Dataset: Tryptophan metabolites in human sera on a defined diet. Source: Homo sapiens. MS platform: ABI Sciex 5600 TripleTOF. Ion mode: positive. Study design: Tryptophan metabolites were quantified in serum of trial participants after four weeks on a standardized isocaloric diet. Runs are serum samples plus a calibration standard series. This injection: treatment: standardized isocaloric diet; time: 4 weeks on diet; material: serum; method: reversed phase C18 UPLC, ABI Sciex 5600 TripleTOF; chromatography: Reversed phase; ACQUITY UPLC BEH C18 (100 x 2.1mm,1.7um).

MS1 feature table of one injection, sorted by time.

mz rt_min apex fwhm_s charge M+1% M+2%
135.092 8.82 5.8e2 9 - - -
305.103 8.82 5.5e2 9 - - -
298.103 8.82 3.9e2 16 - - -
295.183 8.82 3.2e2 32 - - -
143.067 8.82 3.2e2 7 - - -
139.019 8.82 3.1e2 11 - - -
286.089 8.82 1.4e2 18 - - -
239.151 8.82 9.1e1 18 - - -
172.991 8.82 6.5e1 16 - - -
252.222 8.86 2.7e2 12 - - -
305.192 8.86 1.5e2 18 - - -
275.194 8.86 1.4e2 18 - - -
99.957 8.86 9.4e1 21 - - -
96.051 8.86 9.0e1 18 - - -
199.189 8.86 8.3e1 14 - - -
183.094 8.86 6.2e1 11 - - -
315.213 8.89 4.3e2 9 - - -
117.945 8.93 5.6e2 14 - - -
115.974 8.93 5.5e2 12 - - -
217.128 8.93 4.9e2 14 - - -
145.943 8.93 4.2e2 14 - - -
419.310 8.93 3.8e2 11 1 33 -
169.138 8.93 3.8e2 11 - - -
205.107 8.93 3.8e2 14 - - -
126.973 8.93 3.7e2 16 - - -
236.963 8.93 3.6e2 9 - - -
113.972 8.93 3.5e2 12 - - -
118.096 8.93 3.1e2 16 - - -
123.128 8.93 3.1e2 18 - - -
186.974 8.93 2.8e2 14 - - -
140.105 8.93 2.7e2 11 - - -
84.966 8.93 2.6e2 12 - - -
187.078 8.93 2.3e2 14 - - -
213.169 8.93 2.2e2 16 - - -
208.965 8.93 2.2e2 9 - - -
151.126 8.93 2.0e2 12 - - -
117.969 8.93 1.8e2 9 - - -
293.170 8.93 1.8e2 11 - - -
223.156 8.93 1.8e2 18 - - -
144.009 8.93 1.7e2 14 - - -
297.202 8.93 1.7e2 14 - - -
261.159 8.93 1.7e2 44 - - -
133.113 8.93 1.4e2 18 - - -
131.978 8.93 1.4e2 7 - - -
323.182 8.93 1.2e2 41 - - -
296.185 8.93 1.2e2 16 - - -
103.963 8.93 1.1e2 9 - - -
141.001 8.93 1.1e2 39 - - -
126.065 8.93 1.1e2 14 - - -
130.096 8.93 1.0e2 11 - - -
221.175 8.93 9.3e1 21 - - -
115.061 8.93 8.9e1 16 - - -
327.115 8.93 8.8e1 16 - - -
132.077 8.93 8.7e1 9 - - -
99.052 8.93 8.3e1 21 - - -
155.049 8.93 8.2e1 11 - - -
101.972 8.93 7.7e1 18 - - -
85.947 8.93 7.7e1 18 - - -
73.949 8.93 7.5e1 7 - - -
172.009 8.93 7.3e1 28 - - -
110.018 8.93 7.3e1 44 - - -
138.068 8.93 6.5e1 18 - - -
164.159 8.93 6.3e1 16 - - -
113.069 8.93 5.9e1 21 - - -
72.086 8.93 4.4e1 11 - - -
86.103 8.93 4.2e1 11 - - -
172.150 8.97 2.0e2 14 - - -
150.141 8.97 1.1e2 21 - - -
87.951 8.97 5.6e1 16 - - -
201.094 8.97 5.5e1 25 - - -
144.114 9.01 8.0e1 11 - - -
165.144 9.05 4.7e2 18 - - -
240.182 9.05 4.0e2 14 - - -
139.124 9.05 3.9e2 11 - - -
147.129 9.05 2.6e2 18 - - -
157.136 9.05 1.2e2 14 - - -
85.071 9.05 1.1e2 18 - - -
137.143 9.05 6.9e1 11 - - -
277.171 9.12 4.0e2 16 - - -
237.172 9.12 3.0e2 18 - - -
221.138 9.12 1.3e2 48 - - -
209.106 9.12 6.5e1 11 - - -
126.066 9.16 9.1e1 46 - - -
193.105 9.20 4.1e2 14 - - -
195.119 9.20 1.6e2 12 - - -
371.356 9.20 8.8e1 32 - - -
133.040 9.20 5.5e1 25 - - -
463.343 9.24 3.5e2 18 1 22 -
281.166 9.24 2.9e2 23 - - -
313.180 9.24 2.6e2 37 - - -
355.111 9.24 2.0e2 23 - - -
234.115 9.24 2.0e2 25 - - -
267.186 9.24 2.0e2 28 - - -
341.197 9.24 1.9e2 9 - - -
179.124 9.24 1.7e2 21 - - -
241.129 9.24 1.4e2 23 - - -
167.121 9.24 1.3e2 21 - - -
300.177 9.24 1.2e2 34 - - -
235.118 9.24 1.2e2 21 - - -
234.006 9.24 1.1e2 57 - - -
172.119 9.24 7.1e1 11 - - -
135.958 9.24 6.3e1 18 - - -
297.163 9.24 6.2e1 18 - - -
81.943 9.24 5.7e1 55 - - -
126.976 9.28 2.7e2 11 - - -
71.933 9.28 2.2e2 21 - - -
267.149 9.28 1.6e2 30 - - -
137.072 9.28 9.6e1 12 - - -
53.847 9.28 8.8e1 67 - - -
74.065 9.28 8.2e1 28 - - -
200.093 9.28 6.9e1 14 - - -
102.020 9.28 6.7e1 41 - - -
213.168 9.32 4.4e2 16 - - -
80.055 9.35 4.5e2 21 - - -
61.043 9.35 3.1e2 25 - - -
69.998 9.35 1.9e2 64 - - -
441.357 9.35 1.2e2 21 - - -
177.145 9.35 1.2e2 21 - - -
94.972 9.35 1.2e2 97 - - -
285.200 9.35 9.2e1 18 - - -
403.140 9.35 9.2e1 30 - - -
336.169 9.35 8.9e1 16 - - -
144.078 9.35 7.5e1 21 - - -
143.094 9.35 6.9e1 21 - - -
256.291 9.35 6.3e1 23 - - -
188.072 9.35 5.6e1 21 - - -
166.103 9.35 5.0e1 39 - - -
154.982 9.35 4.8e1 28 - - -
293.226 9.39 4.2e2 16 - - -
359.244 9.39 2.0e2 18 - - -
151.125 9.39 1.7e2 34 - - -
123.064 9.39 1.2e2 67 - - -
315.213 9.43 5.9e2 16 - - -
241.168 9.43 5.1e2 18 - - -
183.119 9.43 4.1e2 16 - - -
128.963 9.43 3.4e2 32 - - -
413.314 9.43 1.4e2 30 - - -
135.092 9.43 1.3e2 30 - - -
265.171 9.43 1.2e2 16 - - -
165.106 9.43 1.1e2 25 - - -
311.179 9.43 1.0e2 44 - - -
100.083 9.43 9.8e1 32 - - -
158.017 9.43 9.6e1 48 - - -
384.345 9.43 9.2e1 21 - - -
221.209 9.43 7.1e1 34 - - -
226.203 9.43 7.0e1 34 - - -
68.998 9.43 6.0e1 44 - - -
291.186 9.43 5.4e1 21 - - -
115.973 9.47 5.8e2 21 - - -
143.972 9.47 3.1e2 32 - - -
97.974 9.47 3.0e2 32 - - -
141.971 9.47 2.6e2 46 - - -
94.072 9.47 2.1e2 21 - - -
118.132 9.47 2.1e2 23 - - -
171.163 9.47 1.9e2 11 - - -
195.157 9.47 1.7e2 25 - - -
169.102 9.47 1.6e2 39 - - -
351.215 9.47 1.4e2 23 - - -
109.074 9.47 1.3e2 34 - - -
167.933 9.47 9.5e1 71 - - -
294.275 9.51 2.8e2 16 - - -
235.155 9.51 1.4e2 25 - - -
270.307 9.51 1.2e2 55 - - -
172.995 9.51 1.0e2 41 - - -
137.075 9.51 7.6e1 21 - - -
141.080 9.51 7.4e1 28 - - -
171.097 9.51 4.9e1 25 - - -
292.220 9.55 5.4e2 21 - - -
214.203 9.55 2.0e2 14 - - -
249.137 9.55 1.4e2 25 - - -
235.193 9.55 1.3e2 48 - - -
172.150 9.55 1.3e2 21 - - -
97.961 9.55 9.5e1 21 - - -
177.072 9.55 5.5e1 34 - - -
251.153 9.62 3.8e2 16 - - -
209.100 9.62 2.1e2 11 - - -
211.153 9.62 2.0e2 11 - - -
167.086 9.62 1.1e2 37 - - -
252.222 9.62 6.3e1 18 - - -
413.226 9.66 2.4e2 18 - - -
155.121 9.66 2.3e2 16 - - -
207.159 9.70 3.8e2 7 - - -
253.169 9.70 2.2e2 32 - - -
215.148 9.70 2.1e2 51 - - -
139.088 9.70 2.0e2 14 - - -
307.264 9.70 1.8e2 14 - - -
75.049 9.70 4.7e1 18 - - -
358.148 9.74 3.8e2 14 - - -
341.231 9.74 3.8e2 18 - - -
265.169 9.74 3.6e2 11 - - -
343.190 9.74 3.1e2 18 - - -
353.231 9.74 2.4e2 11 - - -
138.141 9.74 1.8e2 9 - - -
237.173 9.74 1.5e2 23 - - -
163.090 9.74 1.1e2 44 - - -
233.140 9.74 1.1e2 14 - - -
205.142 9.74 5.8e1 23 - - -
137.146 9.74 5.2e1 23 - - -
164.160 9.74 4.8e1 18 - - -
269.165 9.78 3.8e2 16 - - -
355.214 9.78 3.3e2 16 - - -
263.153 9.78 3.0e2 32 - - -
237.137 9.78 2.1e2 14 - - -
199.116 9.78 1.4e2 34 - - -
302.171 9.78 1.2e2 37 - - -
181.103 9.78 1.0e2 48 - - -
223.118 9.78 7.5e1 23 - - -
249.171 9.78 5.9e1 14 - - -
111.974 9.78 5.8e1 30 - - -
161.111 9.78 5.3e1 25 - - -
311.218 9.85 3.1e2 14 - - -
389.294 9.85 2.8e2 16 - - -
69.049 9.85 2.5e2 25 - - -
369.230 9.85 2.1e2 14 - - -
71.934 9.85 1.7e2 69 - - -
84.003 9.85 1.5e2 41 - - -
351.297 9.85 1.3e2 23 - - -
349.225 9.85 1.2e2 12 - - -
213.114 9.85 1.0e2 14 - - -
323.181 9.85 8.1e1 18 - - -
138.992 9.85 7.5e1 32 - - -
123.109 9.85 6.2e1 18 - - -
90.953 9.85 5.2e1 28 - - -
117.969 9.89 1.8e2 48 - - -
247.155 9.89 1.7e2 14 - - -
207.122 9.89 1.3e2 28 - - -
366.183 9.89 1.2e2 23 - - -
293.206 9.89 1.1e2 34 - - -
183.154 9.89 6.2e1 23 - - -
171.160 9.93 1.2e2 25 - - -
61.011 9.93 1.0e2 34 - - -
114.981 9.97 3.5e2 14 - - -
110.069 9.97 2.4e2 18 - - -
213.131 9.97 2.3e2 28 - - -
269.202 9.97 2.1e2 9 - - -
319.183 9.97 2.0e2 18 - - -
309.261 9.97 2.0e2 18 - - -
239.186 9.97 1.8e2 23 - - -
105.078 9.97 1.2e2 9 - - -
225.982 9.97 1.1e2 32 - - -
153.069 9.97 9.4e1 18 - - -
143.119 9.97 9.1e1 14 - - -
239.261 9.97 5.9e1 34 - - -
139.124 10.01 5.2e2 23 - - -
191.089 10.01 4.9e2 14 - - -
107.094 10.01 4.6e2 11 - - -
373.227 10.01 3.3e2 28 - - -
171.117 10.01 3.1e2 39 - - -
55.011 10.01 2.9e2 37 - - -
124.097 10.01 2.7e2 57 - - -
108.089 10.01 2.3e2 57 - - -
167.122 10.01 1.7e2 25 - - -
279.123 10.01 1.4e2 25 - - -
93.077 10.01 1.0e2 78 - - -
172.151 10.01 8.6e1 18 - - -
59.053 10.01 7.2e1 37 - - -
97.072 10.01 6.3e1 21 - - -
309.240 10.01 6.2e1 21 - - -
172.009 10.01 5.6e1 25 - - -
239.150 10.04 5.5e2 14 - - -
153.141 10.04 5.1e2 11 - - -
135.129 10.04 4.0e2 11 - - -
209.104 10.04 2.2e2 18 - - -
121.111 10.04 2.1e2 28 - - -
97.973 10.04 1.8e2 53 - - -
167.088 10.08 8.7e1 21 - - -
147.129 10.08 7.7e1 39 - - -
154.981 10.08 5.2e1 16 - - -
125.977 10.12 2.0e2 16 - - -
157.980 10.12 1.1e2 39 - - -
477.359 10.16 2.1e2 14 - - -
441.260 10.16 1.5e2 18 - - -
182.980 10.16 7.8e1 60 - - -
165.143 10.16 7.6e1 30 - - -
123.065 10.20 1.5e2 14 - - -
251.151 10.24 1.6e2 18 - - -
187.078 10.24 1.1e2 46 - - -
271.291 10.24 9.4e1 18 - - -
283.182 10.27 3.7e2 14 - - -
334.272 10.27 3.1e2 18 - - -
193.141 10.27 2.6e2 25 - - -
243.185 10.27 2.1e2 14 - - -
169.103 10.27 2.0e2 37 - - -
293.168 10.27 2.0e2 46 - - -
122.974 10.27 1.5e2 25 - - -
170.108 10.27 1.2e2 23 - - -
113.043 10.27 1.1e2 25 - - -
341.195 10.27 1.1e2 23 - - -
237.172 10.27 1.0e2 14 - - -
171.012 10.27 9.7e1 18 - - -
225.172 10.27 7.9e1 28 - - -
273.199 10.31 5.2e2 21 - - -
387.280 10.31 1.8e2 25 - - -
271.182 10.31 9.8e1 48 - - -
56.015 10.31 6.5e1 48 - - -
101.948 10.31 5.1e1 18 - - -
195.141 10.31 4.9e1 16 - - -
195.120 10.35 1.1e2 30 - - -
100.083 10.35 7.3e1 46 - - -
316.172 10.39 5.1e2 9 - - -
129.065 10.39 4.6e2 9 - - -
197.138 10.39 1.7e2 23 - - -
183.155 10.39 1.3e2 53 - - -
95.093 10.43 2.8e2 11 - - -
257.202 10.43 2.1e2 21 - - -
137.999 10.43 1.8e2 11 - - -
133.112 10.43 1.8e2 16 - - -
383.336 10.43 1.7e2 32 - - -
123.092 10.43 1.5e2 25 - - -
111.053 10.43 1.4e2 23 - - -
141.003 10.43 1.1e2 21 - - -
126.578 10.43 1.1e2 9 - - -
180.139 10.47 3.1e2 11 - - -
252.162 10.47 2.2e2 14 - - -
291.187 10.47 1.9e2 21 - - -
125.107 10.47 1.1e2 21 - - -
308.247 10.47 1.1e2 28 - - -
81.075 10.47 1.0e2 23 - - -
188.073 10.47 9.2e1 94 - - -
105.079 10.47 7.1e1 14 - - -
137.108 10.47 6.9e1 21 - - -
110.018 10.47 6.2e1 30 - - -
98.969 10.50 5.0e2 16 - - -
126.972 10.50 3.6e2 34 - - -
309.201 10.50 3.4e2 11 - - -
195.931 10.50 2.6e2 48 - - -
140.081 10.50 2.5e2 12 - - -
233.139 10.50 2.2e2 9 - - -
220.203 10.50 2.1e2 92 - - -
431.311 10.50 2.0e2 18 - - -
181.141 10.50 1.8e2 18 - - -
353.232 10.50 1.6e2 25 - - -
345.225 10.50 1.5e2 14 - - -
144.079 10.50 1.3e2 21 - - -
199.114 10.50 1.0e2 14 - - -
99.051 10.50 7.5e1 16 - - -
225.133 10.54 2.3e2 9 - - -
239.114 10.54 2.3e2 92 - - -
163.090 10.54 2.0e2 14 - - -
371.357 10.54 2.0e2 28 - - -
142.977 10.54 1.9e2 23 - - -
172.994 10.54 9.9e1 25 - - -
337.197 10.54 9.0e1 37 - - -
355.110 10.54 8.7e1 9 - - -
381.232 10.54 8.7e1 28 - - -
61.011 10.54 8.4e1 21 - - -
409.267 10.54 8.0e1 18 - - -
111.089 10.54 7.0e1 16 - - -
363.119 10.54 6.7e1 30 - - -
125.996 10.54 6.5e1 69 - - -
350.268 10.58 5.1e2 23 - - -
417.293 10.58 4.9e2 11 1 28 -
220.134 10.58 4.2e2 23 - - -
211.154 10.58 3.2e2 12 - - -
205.107 10.58 3.0e2 25 - - -
253.207 10.58 2.5e2 16 - - -
223.155 10.58 2.4e2 23 - - -
276.262 10.58 2.3e2 12 - - -
241.277 10.58 2.2e2 32 - - -
336.168 10.58 2.1e2 9 - - -
441.302 10.58 1.9e2 14 - - -
307.223 10.58 1.9e2 14 - - -
425.262 10.58 1.9e2 14 - - -
397.275 10.58 1.8e2 21 - - -
367.214 10.58 1.4e2 53 - - -
265.208 10.58 1.4e2 14 - - -
327.116 10.58 1.2e2 37 - - -
123.126 10.58 1.2e2 16 - - -
163.127 10.58 1.2e2 57 - - -
97.962 10.58 1.1e2 41 - - -
175.127 10.58 9.1e1 16 - - -
285.202 10.58 7.7e1 14 - - -
339.299 10.62 2.8e2 14 - - -
475.342 10.62 2.4e2 14 - - -
393.339 10.62 1.6e2 14 - - -
465.496 10.62 1.1e2 44 - - -
269.203 10.62 1.1e2 18 - - -
279.187 10.66 5.8e2 11 - - -
332.256 10.66 4.0e2 18 - - -
419.308 10.66 3.8e2 23 - - -
463.337 10.66 3.5e2 16 - - -
368.280 10.66 2.9e2 23 - - -
309.243 10.66 2.2e2 30 - - -
277.170 10.66 1.9e2 28 - - -
301.177 10.66 1.8e2 46 - - -
281.167 10.66 1.8e2 14 - - -
292.259 10.66 1.7e2 18 - - -
395.374 10.66 1.5e2 32 - - -
294.275 10.66 1.5e2 37 - - -
195.156 10.66 1.3e2 57 - - -
227.151 10.66 1.3e2 16 - - -
223.191 10.66 1.1e2 21 - - -
225.280 10.66 1.1e2 14 - - -
205.143 10.66 5.9e1 18 - - -
321.201 10.70 4.6e2 21 - - -
461.327 10.70 3.8e2 16 - - -
405.256 10.70 3.1e2 7 - - -
371.143 10.70 3.0e2 80 - - -
343.245 10.70 1.9e2 18 - - -
379.215 10.70 6.4e1 11 - - -
